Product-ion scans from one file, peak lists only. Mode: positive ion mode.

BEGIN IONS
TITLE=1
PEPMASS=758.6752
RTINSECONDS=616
73.0468 18
149.0449 27
239.0948 23
281.0508 34
299.0616 100
300.0620 18
355.0697 29
359.0284 43
415.0366 29
429.0886 24
END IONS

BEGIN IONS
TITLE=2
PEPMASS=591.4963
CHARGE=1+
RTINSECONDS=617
101.0926 4
194.8775 4
206.1161 4
206.1374 4
291.9894 4
307.1780 5
591.4970 100
END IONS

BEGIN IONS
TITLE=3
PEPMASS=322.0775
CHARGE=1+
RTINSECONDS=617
281.0510 22
299.0618 100
END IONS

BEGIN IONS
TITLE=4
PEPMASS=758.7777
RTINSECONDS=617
73.0469 20
149.0450 27
239.0949 25
281.0510 33
299.0618 100
300.0622 24
355.0698 29
359.0285 43
415.0368 31
429.0887 21
END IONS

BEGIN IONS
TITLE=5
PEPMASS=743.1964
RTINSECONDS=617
59.0496 21
61.0098 15
104.9335 16
202.0273 18
443.8912 21
510.7656 72
519.1458 19
528.7762 100
546.7892 68
END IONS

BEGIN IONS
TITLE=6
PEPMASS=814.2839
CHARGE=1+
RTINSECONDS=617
74.0966 100
224.1275 4
252.9896 4
329.7438 4
341.0086 4
609.0860 5
END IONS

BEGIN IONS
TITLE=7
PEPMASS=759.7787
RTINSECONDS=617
73.0469 28
149.0450 37
239.0949 26
281.0511 36
299.0617 100
300.0625 51
301.0594 29
355.0699 27
359.0285 39
360.0292 28
END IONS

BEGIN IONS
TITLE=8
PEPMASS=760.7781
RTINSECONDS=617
73.0468 32
149.0450 41
239.0947 29
281.0508 30
299.0616 100
300.0622 53
301.0593 58
359.0281 33
361.0264 34
417.0348 31
END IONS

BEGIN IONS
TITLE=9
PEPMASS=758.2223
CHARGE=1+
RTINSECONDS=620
73.0469 15
149.0450 19
225.0430 15
239.0950 24
281.0509 21
299.0618 100
355.0700 29
359.0286 44
415.0369 27
429.0890 24
END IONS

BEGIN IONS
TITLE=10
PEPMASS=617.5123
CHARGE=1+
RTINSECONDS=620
181.8830 7
237.9980 6
275.2040 6
420.8123 11
425.3337 7
513.6581 6
544.5992 7
617.5118 100
END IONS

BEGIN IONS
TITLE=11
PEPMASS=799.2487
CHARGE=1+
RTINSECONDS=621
59.0608 100
78.0250 9
81.0503 9
295.3217 12
606.5563 12
END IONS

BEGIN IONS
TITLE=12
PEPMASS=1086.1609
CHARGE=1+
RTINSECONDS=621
149.0453 37
221.0857 24
239.0948 77
534.9705 39
594.9337 29
654.8985 24
668.9501 32
742.9677 25
788.8821 100
876.9631 36
END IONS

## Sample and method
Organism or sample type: Homo sapiens
Instrument: Thermo Q Exactive Orbitrap
Study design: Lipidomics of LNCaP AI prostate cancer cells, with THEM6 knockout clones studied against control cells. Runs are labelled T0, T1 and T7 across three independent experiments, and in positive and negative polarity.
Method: positive polarity, reversed-phase C18
Material: LNCaP AI cells
Extract: butanol-methanol (1:1)
This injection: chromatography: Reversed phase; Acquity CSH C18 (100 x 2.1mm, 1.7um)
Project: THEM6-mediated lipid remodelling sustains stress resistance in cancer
